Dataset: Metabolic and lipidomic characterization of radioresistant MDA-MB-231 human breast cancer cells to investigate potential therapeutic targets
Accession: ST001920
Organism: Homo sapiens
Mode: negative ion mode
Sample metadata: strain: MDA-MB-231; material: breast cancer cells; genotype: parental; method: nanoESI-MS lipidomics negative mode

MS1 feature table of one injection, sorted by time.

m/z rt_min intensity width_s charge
590.1 0.19 4.1e3 8 -
577.6 0.19 3.7e3 4 -
551.8 0.19 2.9e3 3 -
776.6 0.19 2.5e3 3 -
862.6 0.19 2.5e3 4 -
812.5 0.19 2.4e3 4 -
625.8 0.19 2.4e3 4 -
820.5 0.19 2.3e3 3 -
625.3 0.19 2.2e3 10 -
634.0 0.19 2.2e3 10 -
983.6 0.19 2.2e3 2 -
817.9 0.20 2.4e3 3 -
889.0 0.20 2.3e3 1 -
598.4 0.20 2.2e3 2 -
913.5 0.20 2.2e3 6 -
1042.5 0.20 2.2e3 8 -
570.3 0.20 2.1e3 5 -
559.1 0.20 5.1e3 2 -
611.0 0.20 4.9e3 5 -
607.0 0.20 3.9e3 11 -
783.8 0.20 3.9e3 9 -
888.6 0.20 3.8e3 1 -
774.6 0.20 3.5e3 2 -
844.5 0.20 2.9e3 6 1
600.0 0.20 2.7e3 8 -
630.1 0.20 2.4e3 16 -
1030.6 0.20 2.2e3 3 1
750.5 0.20 2.8e3 6 -
549.2 0.20 2.8e3 16 -
512.2 0.20 2.6e3 5 -
637.0 0.20 2.2e3 10 -
567.4 0.20 4.2e3 2 -
534.3 0.20 4.0e3 4 -
567.7 0.20 3.3e3 2 -
540.1 0.20 2.9e3 2 -
837.6 0.20 2.7e3 7 -
599.8 0.20 2.6e3 3 -
1037.4 0.20 2.6e3 7 -
621.5 0.20 2.3e3 4 -
773.5 0.20 2.3e3 5 -
